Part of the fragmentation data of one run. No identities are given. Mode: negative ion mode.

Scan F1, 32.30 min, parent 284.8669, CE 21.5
112.984,"8"
158.889,"8"
252.877,"100"
284.867,"5"

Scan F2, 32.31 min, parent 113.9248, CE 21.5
59.049,"4"
68.994,"100"
69.998,"91"
113.925,"31"

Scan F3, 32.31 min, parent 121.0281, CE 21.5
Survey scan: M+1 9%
50.614,"3"
51.257,"3"
71.123,"10"
71.127,"7"
113.591,"3"
113.940,"3"
121.028,"100"

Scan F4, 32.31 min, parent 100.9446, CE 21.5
99.924,"32"
100.924,"62"
100.932,"100"
100.945,"71"

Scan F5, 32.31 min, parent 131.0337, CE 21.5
70.932,"31"
70.936,"95"
85.064,"25"
87.044,"76"
91.993,"19"
99.924,"69"
113.924,"100"
131.034,"46"

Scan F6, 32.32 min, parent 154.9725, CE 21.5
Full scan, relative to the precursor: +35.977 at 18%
58.990,"13"
60.986,"24"
68.994,"14"
112.984,"100"

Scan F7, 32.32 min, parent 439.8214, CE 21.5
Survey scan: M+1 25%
96.044,"7"
143.051,"7"
199.851,"28"
267.787,"100"
299.776,"15"
432.938,"9"

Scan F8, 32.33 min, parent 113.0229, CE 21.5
68.994,"100"

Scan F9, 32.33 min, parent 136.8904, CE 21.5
64.032,"1"
64.939,"1"
66.889,"1"
71.021,"8"
73.879,"1"
93.033,"9"
93.044,"5"
100.997,"1"
136.890,"100"

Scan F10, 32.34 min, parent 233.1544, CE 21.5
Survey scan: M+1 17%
75.934,"2"
94.013,"2"
99.924,"2"
110.015,"1"
112.984,"12"
116.919,"3"
138.999,"31"
139.894,"2"
157.884,"2"
158.894,"2"
159.893,"5"
165.019,"2"
188.942,"7"
200.939,"12"
201.940,"14"
233.154,"100"

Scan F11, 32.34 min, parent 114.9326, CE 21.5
50.042,"3"
68.994,"61"
97.930,"10"
99.924,"29"
114.933,"100"

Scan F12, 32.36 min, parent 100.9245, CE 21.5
60.967,"2"
100.924,"100"

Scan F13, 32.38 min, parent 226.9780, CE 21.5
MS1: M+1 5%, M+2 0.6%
68.994,"8"
112.984,"100"

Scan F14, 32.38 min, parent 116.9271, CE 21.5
73.028,"1"
99.924,"9"
100.924,"1"
116.927,"100"

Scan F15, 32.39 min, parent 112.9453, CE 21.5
68.994,"100"

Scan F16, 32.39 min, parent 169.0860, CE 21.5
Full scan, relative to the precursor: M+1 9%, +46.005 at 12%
52.992,"5"
71.049,"8"
73.904,"5"
125.096,"100"
134.865,"6"
134.893,"6"
169.086,"26"

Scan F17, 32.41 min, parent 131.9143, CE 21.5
70.750,"7"
70.754,"9"
99.924,"18"
115.919,"100"

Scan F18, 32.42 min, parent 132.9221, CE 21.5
100.932,"5"
115.919,"100"
132.922,"18"

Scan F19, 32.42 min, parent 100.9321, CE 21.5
99.924,"34"
100.924,"63"
100.932,"100"
100.945,"63"

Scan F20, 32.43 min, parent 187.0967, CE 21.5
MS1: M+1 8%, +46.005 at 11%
99.924,"8"
115.919,"5"
125.096,"48"
142.897,"26"
143.898,"24"
158.892,"26"
159.893,"35"
175.941,"6"
187.097,"100"

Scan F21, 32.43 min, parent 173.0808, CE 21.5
76.957,"10"
78.953,"16"
111.080,"48"
112.984,"25"
116.927,"7"
129.878,"9"
173.081,"100"

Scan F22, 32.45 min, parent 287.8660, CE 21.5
70.954,"8"
161.889,"12"
255.876,"100"

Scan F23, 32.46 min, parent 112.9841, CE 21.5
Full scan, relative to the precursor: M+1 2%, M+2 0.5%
68.994,"100"
112.984,"10"

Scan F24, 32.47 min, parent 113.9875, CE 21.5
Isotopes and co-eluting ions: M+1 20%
59.049,"6"
68.994,"100"
69.998,"93"
71.075,"8"
113.988,"23"

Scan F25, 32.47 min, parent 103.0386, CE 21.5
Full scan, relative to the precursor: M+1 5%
57.033,"100"
59.049,"25"
64.995,"7"
103.039,"10"

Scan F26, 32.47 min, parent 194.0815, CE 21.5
68.994,"4"
91.930,"17"
92.927,"6"
93.945,"3"
99.042,"2"
101.037,"14"
103.930,"5"
104.927,"2"
105.945,"3"
109.940,"3"
112.984,"30"
130.991,"2"
147.920,"16"
148.859,"3"
148.918,"3"
149.935,"14"
158.846,"3"
161.889,"12"
162.893,"11"
172.963,"2"
177.859,"5"
178.857,"3"
194.081,"100"

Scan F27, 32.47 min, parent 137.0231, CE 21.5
93.033,"100"
93.044,"86"
108.097,"19"
137.023,"88"

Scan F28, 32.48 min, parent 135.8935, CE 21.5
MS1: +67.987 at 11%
50.498,"4"
51.443,"4"
54.624,"5"
71.130,"16"
71.134,"15"
76.472,"5"
77.611,"5"
92.822,"5"
93.033,"8"
126.926,"5"
135.893,"100"

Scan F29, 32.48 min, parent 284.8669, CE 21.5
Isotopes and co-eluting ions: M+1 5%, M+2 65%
112.984,"10"
158.889,"10"
252.877,"100"
284.868,"5"

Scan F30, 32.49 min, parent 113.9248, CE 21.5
68.994,"100"
69.998,"80"
97.930,"4"
113.925,"33"

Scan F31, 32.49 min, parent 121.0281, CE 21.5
82.906,"3"
91.115,"3"
121.028,"100"

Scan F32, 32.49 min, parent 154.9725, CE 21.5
58.990,"13"
60.986,"24"
68.994,"18"
112.984,"100"

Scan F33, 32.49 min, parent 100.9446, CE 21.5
99.924,"35"
100.924,"62"
100.932,"100"
100.945,"63"

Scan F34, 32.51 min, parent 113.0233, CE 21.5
68.994,"100"

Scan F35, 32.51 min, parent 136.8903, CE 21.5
71.020,"8"
93.033,"9"
93.044,"6"
136.890,"100"

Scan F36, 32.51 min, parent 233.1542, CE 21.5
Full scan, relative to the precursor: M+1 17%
112.984,"13"
137.003,"2"
138.999,"28"
139.894,"3"
157.884,"3"
158.894,"3"
159.893,"4"
177.939,"2"
188.942,"8"
200.939,"14"
201.940,"13"
233.154,"100"

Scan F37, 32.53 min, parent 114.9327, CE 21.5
66.955,"3"
68.994,"58"
71.012,"4"
97.929,"8"
99.924,"29"
114.933,"100"

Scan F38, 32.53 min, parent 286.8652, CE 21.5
112.984,"6"
160.888,"9"
254.875,"100"
255.875,"5"

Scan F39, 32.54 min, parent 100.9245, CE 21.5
70.100,"11"
70.105,"10"
97.055,"2"
100.924,"100"

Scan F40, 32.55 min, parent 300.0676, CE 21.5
68.994,"7"
112.984,"100"
187.941,"12"
211.939,"16"
231.931,"11"
243.928,"8"
254.921,"5"
255.929,"24"
261.893,"4"
263.889,"7"

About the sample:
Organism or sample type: Solanum lycopersicum
Mass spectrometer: Thermo Q Exactive Plus Orbitrap
Study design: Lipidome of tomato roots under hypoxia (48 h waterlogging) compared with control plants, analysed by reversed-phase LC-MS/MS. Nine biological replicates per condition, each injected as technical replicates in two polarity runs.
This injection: strain: Moneymaker; extract: isopropanol/chloroform/methanol lipid extraction; method: C30 reversed phase, negative mode; treatment: hypoxia (48 h waterlogging); material: roots
Dataset: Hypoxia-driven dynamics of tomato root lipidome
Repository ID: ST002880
